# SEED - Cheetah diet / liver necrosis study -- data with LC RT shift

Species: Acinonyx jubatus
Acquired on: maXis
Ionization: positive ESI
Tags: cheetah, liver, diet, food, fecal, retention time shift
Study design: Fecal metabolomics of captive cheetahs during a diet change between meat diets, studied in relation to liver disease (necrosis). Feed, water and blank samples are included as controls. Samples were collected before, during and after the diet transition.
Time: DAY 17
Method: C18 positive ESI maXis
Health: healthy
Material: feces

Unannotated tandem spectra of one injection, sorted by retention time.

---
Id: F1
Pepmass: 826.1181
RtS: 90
mz: [146.0599, 188.0700, 189.0731, 205.0965, 208.1350, 249.0603, 540.0054, 621.8854, 621.9330, 622.0300, 623.0322, 624.0366]
y: [15, 325, 37, 173, 12, 30, 39, 15, 12, 1000, 139, 24]

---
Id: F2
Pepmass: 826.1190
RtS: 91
mz: [146.0611, 188.0704, 189.0737, 205.0974, 206.1010, 249.0630, 540.0031, 621.9022, 622.0290, 623.0334, 624.0267]
y: [13, 292, 46, 138, 31, 11, 15, 11, 1000, 141, 34]

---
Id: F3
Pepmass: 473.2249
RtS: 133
mz: [70.0668, 116.0698, 129.1017, 138.0518, 166.0521, 167.0803, 171.0768, 195.0758, 196.0773, 213.0851, 223.0701, 224.0747, 229.1380, 232.1425, 294.1452, 295.1509, 322.1469]
y: [36, 135, 38, 48, 40, 41, 45, 790, 76, 76, 1000, 107, 31, 35, 109, 70, 42]

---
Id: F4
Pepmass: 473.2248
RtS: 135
mz: [70.0637, 116.0697, 120.0450, 122.0583, 128.0675, 129.1038, 133.0760, 143.0797, 149.0692, 161.0701, 166.0520, 167.0573, 167.0811, 173.0918, 179.0792, 195.0764, 196.0797, 213.0861, 215.1401, 223.0713, 224.0750, 225.0831, 226.1208, 232.1459, 294.1449, 295.1457, 322.1390, 471.2158]
y: [20, 127, 19, 17, 18, 15, 37, 17, 26, 18, 30, 18, 29, 36, 23, 671, 53, 69, 26, 1000, 215, 24, 24, 42, 104, 35, 62, 18]

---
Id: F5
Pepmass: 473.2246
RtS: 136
mz: [70.0660, 86.0973, 110.0719, 115.0856, 116.0694, 122.0577, 129.1037, 133.0793, 143.0793, 149.0711, 155.0843, 161.0694, 166.0495, 171.0710, 173.0916, 180.0640, 189.0869, 195.0759, 196.0794, 198.1253, 213.0864, 215.1389, 223.0710, 224.0748, 225.0751, 226.1199, 232.1464, 240.1318, 241.0815, 294.1446, 295.1517, 299.1382, 315.1627, 322.1389, 323.1390, 372.1898]
y: [35, 17, 13, 12, 145, 24, 23, 11, 13, 13, 16, 33, 25, 13, 14, 11, 27, 701, 62, 12, 61, 14, 1000, 98, 28, 12, 17, 14, 24, 96, 16, 15, 16, 60, 17, 12]

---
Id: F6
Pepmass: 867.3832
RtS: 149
mz: [168.0658, 171.0804, 172.0819, 204.0879, 236.1049, 284.1277, 322.1413, 341.1407, 357.1488, 381.1776, 415.2054, 454.2000, 511.2516, 512.2547, 513.2609, 567.2546, 568.2650, 569.2831, 578.2606, 606.2920, 624.2574, 681.3179, 682.3246, 683.3443, 849.3611, 867.3807]
y: [55, 44, 42, 49, 48, 50, 57, 44, 40, 72, 59, 107, 656, 215, 98, 60, 66, 44, 44, 94, 46, 1000, 297, 89, 49, 598]

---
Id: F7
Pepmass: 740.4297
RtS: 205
mz: [72.0809, 129.1009, 155.0802, 157.0965, 173.0903, 175.1063, 183.1462, 189.0872, 211.1460, 214.1185, 226.1198, 226.1560, 229.1290, 230.1120, 254.1496, 283.1767, 285.1923, 286.1974, 311.1716, 313.1868, 314.1884, 329.1815, 330.1847, 367.2306, 368.1932, 383.2259, 384.2625, 385.2650, 412.2537, 413.2590, 428.2517, 453.2785, 481.2755, 594.3646, 665.4034, 740.4327]
y: [50, 146, 196, 115, 73, 67, 48, 146, 61, 161, 67, 72, 49, 54, 142, 66, 283, 51, 116, 474, 74, 1000, 150, 69, 49, 62, 232, 65, 215, 63, 136, 84, 172, 52, 60, 268]

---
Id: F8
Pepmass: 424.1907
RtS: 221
mz: [84.0818, 86.0970, 91.0533, 102.0540, 110.0693, 116.0693, 120.0836, 124.0764, 125.0805, 126.0245, 129.1001, 132.1015, 155.0797, 157.0998, 180.1015, 181.0569, 181.1039, 211.1428, 228.1786, 269.1230, 303.1694]
y: [24, 21, 18, 20, 32, 18, 24, 112, 20, 19, 51, 26, 18, 30, 1000, 18, 124, 18, 20, 23, 109]

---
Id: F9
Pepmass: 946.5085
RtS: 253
mz: [72.0811, 95.0837, 115.0395, 129.1024, 133.0471, 136.0770, 141.0184, 145.0483, 149.1329, 155.0798, 159.0284, 163.0579, 173.0930, 177.0405, 177.1649, 187.1107, 203.1807, 219.1765, 283.1826, 381.3148, 403.3356, 404.3469, 409.3416, 421.3479, 422.3499, 423.3591, 439.3572, 440.3616, 441.3648, 457.3656, 458.3660, 571.4008, 589.4111, 597.3778, 609.3199, 615.3948]
y: [45, 72, 50, 64, 86, 50, 242, 68, 91, 74, 122, 233, 147, 85, 57, 60, 54, 152, 57, 152, 55, 52, 66, 728, 165, 94, 1000, 274, 90, 246, 85, 84, 61, 54, 46, 55]

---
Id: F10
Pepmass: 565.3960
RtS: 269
mz: [86.0950, 104.1053, 159.0936, 271.0595, 293.0417, 294.0450, 311.0536, 467.1363, 485.1519, 503.1623, 510.2123, 549.3380, 563.3126, 563.3690, 565.3917]
y: [13, 13, 13, 78, 1000, 172, 44, 27, 32, 19, 15, 14, 25, 16, 78]

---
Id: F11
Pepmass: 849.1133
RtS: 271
mz: [271.0578, 272.0663, 309.0049, 327.0197, 339.2233, 339.2672, 340.2707, 345.0296, 363.0404, 401.2284, 464.2819, 465.2910, 466.2907, 482.2997, 500.3051, 552.2314, 579.0610, 580.0596, 597.0684, 598.0781, 612.2693]
y: [347, 124, 119, 91, 55, 70, 67, 179, 209, 53, 1000, 255, 74, 66, 53, 63, 375, 144, 283, 99, 61]

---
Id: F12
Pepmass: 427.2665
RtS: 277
mz: [81.0687, 121.1013, 139.1118, 145.1029, 147.1145, 157.0997, 225.1631, 227.1772, 296.0460, 299.2081, 353.2462, 354.2579, 355.2590, 371.2606, 372.2178, 424.2863, 425.2550, 427.2664]
y: [37, 46, 36, 33, 43, 32, 36, 42, 34, 33, 111, 37, 34, 67, 44, 43, 93, 1000]

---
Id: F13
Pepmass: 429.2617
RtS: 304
mz: [81.0678, 85.0293, 105.0719, 119.0855, 121.0997, 127.1134, 139.1092, 143.0824, 144.1010, 155.0070, 159.1182, 231.1708, 253.1947, 293.2139, 331.1475, 333.2048, 362.0780, 408.1739, 415.3243, 426.3213, 427.2435, 429.2618]
y: [59, 108, 54, 63, 69, 65, 62, 63, 96, 63, 83, 65, 74, 53, 63, 68, 57, 80, 63, 52, 119, 1000]

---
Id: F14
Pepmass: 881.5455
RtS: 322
mz: [161.1328, 163.1473, 195.1386, 243.1721, 245.1546, 247.1683, 263.2002, 289.2132, 313.2194, 321.2602, 337.2537, 339.2644, 355.2637, 356.2667, 357.2776, 358.2819, 373.2739, 374.2767, 375.2914, 389.2641, 391.2836, 397.2628, 407.2422, 411.2597, 783.5770]
y: [28, 18, 24, 19, 38, 19, 25, 20, 26, 19, 41, 40, 1000, 224, 552, 155, 765, 193, 31, 28, 81, 28, 39, 22, 25]

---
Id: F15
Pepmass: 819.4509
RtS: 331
mz: [269.0654, 335.0247, 343.0681, 355.2619, 361.0747, 362.0796, 373.2737, 409.2626, 429.2692, 431.2738, 472.2975, 819.4538]
y: [30, 12, 15, 32, 143, 21, 21, 17, 15, 17, 16, 1000]

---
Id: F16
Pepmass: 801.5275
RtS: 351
mz: [411.2503, 412.2539, 413.2643, 414.2687, 429.2612]
y: [1000, 264, 179, 43, 16]

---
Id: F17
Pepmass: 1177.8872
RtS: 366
mz: [195.1375, 215.1793, 229.1947, 243.2105, 321.2580, 339.2685, 340.2717, 357.2794, 357.8157, 358.0373, 358.2826, 359.2858, 375.2896, 376.2928, 377.2958, 393.2998, 767.5834, 768.5867, 785.5936, 786.5970, 787.6007]
y: [15, 14, 11, 17, 16, 120, 29, 1000, 15, 10, 490, 61, 327, 86, 12, 36, 53, 29, 248, 138, 36]

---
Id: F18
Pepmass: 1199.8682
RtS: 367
mz: [357.2792, 413.2668, 414.2701, 415.2828, 416.2862, 417.2896, 433.2935, 434.2968, 608.4222, 608.9211, 807.5755, 808.5792, 809.5817]
y: [15, 69, 20, 1000, 255, 43, 124, 33, 13, 11, 170, 93, 25]

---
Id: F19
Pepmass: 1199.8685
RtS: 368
mz: [357.2794, 413.2667, 414.2702, 415.2825, 416.2863, 417.2889, 433.2934, 434.2970, 608.4200, 608.9224, 807.5754, 808.5792, 809.5821]
y: [17, 251, 72, 1000, 256, 40, 128, 34, 10, 11, 169, 90, 25]

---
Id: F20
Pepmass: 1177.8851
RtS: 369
mz: [195.1373, 321.2580, 339.2684, 340.2722, 355.2632, 356.2659, 357.2790, 358.2824, 359.2856, 373.2740, 374.2767, 375.2894, 376.2925, 393.3001, 767.5851, 783.5764, 784.5802, 785.5923, 786.5960, 787.5989]
y: [11, 10, 65, 16, 38, 11, 1000, 267, 35, 59, 19, 150, 43, 14, 18, 21, 14, 84, 43, 12]

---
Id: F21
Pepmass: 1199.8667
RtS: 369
mz: [413.2664, 414.2710, 415.2823, 416.2861, 417.2890, 433.2921, 434.2963, 805.5570, 806.5584, 807.5745, 808.5786, 809.5821]
y: [877, 258, 1000, 244, 39, 124, 34, 23, 14, 135, 71, 17]

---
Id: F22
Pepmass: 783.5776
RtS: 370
mz: [135.1162, 147.1158, 149.1319, 161.1317, 167.1063, 175.1474, 181.1227, 189.1642, 195.1365, 203.1793, 207.1370, 215.1785, 221.1539, 229.1964, 235.1648, 243.2108, 247.1677, 261.1839, 275.2028, 321.2579, 337.2528, 338.2546, 339.2687, 340.2696, 355.2638, 356.2675, 357.2787, 358.2813, 359.2850, 373.2747, 374.2796, 375.2885, 393.2602]
y: [11, 16, 16, 21, 12, 16, 13, 14, 19, 18, 13, 34, 26, 19, 14, 24, 24, 13, 19, 28, 74, 17, 84, 21, 185, 54, 1000, 248, 28, 91, 21, 25, 36]

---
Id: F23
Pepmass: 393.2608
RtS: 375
mz: [121.1008, 292.1726, 309.1713, 333.1866, 391.2399, 393.2598]
y: [66, 49, 154, 62, 62, 1000]

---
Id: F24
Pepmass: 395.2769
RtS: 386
mz: [85.0262, 145.1011, 343.1872, 379.3146, 380.3167, 393.2587, 395.2763]
y: [60, 51, 51, 234, 51, 220, 1000]

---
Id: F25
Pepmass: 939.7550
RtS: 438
mz: [311.2359, 312.2359, 339.2172, 340.2276, 345.2366, 357.2330, 358.2342, 375.2402, 376.2456, 407.3406, 435.3290, 436.3268, 453.3376, 454.3362, 471.2803, 471.3052, 493.3278, 637.3055, 639.4194, 639.4892, 640.4894, 641.4803, 642.4720]
y: [137, 59, 216, 54, 149, 443, 109, 203, 55, 58, 188, 44, 1000, 324, 72, 131, 52, 40, 42, 918, 398, 217, 69]

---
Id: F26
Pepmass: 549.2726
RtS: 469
mz: [80.9483, 82.9432, 491.3121, 492.3225, 493.3221, 513.2949, 514.2997, 515.3031, 516.3193, 543.2963, 544.3035]
y: [32, 14, 232, 38, 34, 1000, 358, 117, 25, 69, 18]

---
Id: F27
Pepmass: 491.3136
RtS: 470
mz: [241.1861, 491.3134]
y: [18, 1000]

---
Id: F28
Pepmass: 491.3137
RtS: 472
mz: [489.0946, 491.3121]
y: [51, 1000]

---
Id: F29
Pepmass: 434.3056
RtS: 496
mz: [148.0764, 434.3065]
y: [207, 1000]

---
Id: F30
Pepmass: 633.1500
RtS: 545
mz: [184.8877, 211.0964, 224.0672, 226.0318, 284.8069, 329.2384, 346.7874, 355.0712, 356.0726, 357.0684, 359.0234, 631.5068, 633.1495]
y: [54, 37, 38, 35, 40, 46, 33, 55, 48, 58, 35, 33, 1000]

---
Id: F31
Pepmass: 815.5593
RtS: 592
mz: [198.8648, 216.9243, 815.5607]
y: [50, 60, 1000]

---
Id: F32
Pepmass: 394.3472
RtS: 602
mz: [107.9626, 134.0971, 322.2553, 323.2598, 335.1767, 379.3125, 394.3480]
y: [73, 147, 53, 57, 53, 59, 1000]

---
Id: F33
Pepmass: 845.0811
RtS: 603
mz: [117.0890, 123.0419, 267.1198, 337.1619, 783.1877, 785.1914, 843.5689, 845.0828]
y: [54, 66, 49, 46, 82, 38, 95, 1000]

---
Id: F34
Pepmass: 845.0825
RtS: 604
mz: [123.0424, 226.9553, 237.1084, 293.1359, 295.1502, 467.0990, 845.0835]
y: [49, 53, 53, 49, 71, 47, 1000]

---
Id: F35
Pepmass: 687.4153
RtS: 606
mz: [123.0427, 181.0817, 193.0816, 197.0745, 219.0965, 251.1261, 627.5463, 685.4366, 687.4140]
y: [76, 49, 66, 59, 74, 71, 50, 379, 1000]

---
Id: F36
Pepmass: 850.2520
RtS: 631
mz: [73.0468, 137.0596, 147.0662, 149.0457, 179.0671, 197.0764, 223.0621, 224.0646, 225.0435, 281.0502, 282.0514, 285.0050, 299.0640, 300.0648, 301.0562, 341.0310, 343.0175, 355.0696, 356.0723, 357.0671, 359.0308, 360.0295, 371.0978, 372.0980, 373.0891, 429.0871, 430.0857, 431.0833, 445.1101, 808.0056]
y: [85, 49, 49, 53, 97, 54, 210, 87, 108, 163, 55, 72, 323, 102, 62, 67, 54, 1000, 264, 143, 317, 70, 255, 64, 144, 126, 143, 95, 126, 50]

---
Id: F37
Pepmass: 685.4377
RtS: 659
mz: [107.9662, 123.0400, 181.0821, 193.0811, 195.0978, 223.0912, 226.9455, 237.1026, 293.1358, 293.1676, 295.1500, 323.1517, 341.1552, 682.2995, 682.4631, 683.4404, 683.5461, 683.6365, 685.4361]
y: [79, 103, 64, 57, 66, 64, 60, 71, 100, 67, 66, 114, 74, 62, 54, 132, 62, 88, 1000]

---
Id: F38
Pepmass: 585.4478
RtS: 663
mz: [123.0409, 132.9861, 137.0572, 158.9646, 175.9561, 181.0835, 193.0806, 197.0755, 209.0763, 221.1181, 237.1120, 251.0883, 251.1290, 267.1205, 323.1468, 381.1881, 529.3847, 582.2631, 582.3645, 583.2664, 583.3686, 585.4489]
y: [57, 44, 48, 44, 44, 43, 42, 47, 106, 38, 55, 41, 41, 81, 47, 40, 94, 40, 235, 49, 72, 1000]

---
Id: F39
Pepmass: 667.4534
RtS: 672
mz: [90.9772, 104.0075, 123.0443, 158.9625, 175.0328, 181.0854, 193.0844, 205.0430, 226.9521, 237.1077, 293.1347, 311.1507, 325.1665, 379.1887, 665.3867, 667.4567]
y: [50, 30, 53, 72, 33, 36, 36, 30, 62, 38, 37, 32, 38, 38, 34, 1000]

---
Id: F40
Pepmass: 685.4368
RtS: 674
mz: [123.0447, 147.0027, 158.9631, 195.0980, 197.0813, 223.0938, 226.9511, 237.1111, 249.1444, 253.1008, 295.1505, 311.1442, 325.1707, 683.2902, 683.3432, 683.4374, 685.4371]
y: [53, 48, 138, 64, 57, 70, 73, 52, 53, 61, 70, 47, 48, 52, 90, 88, 1000]
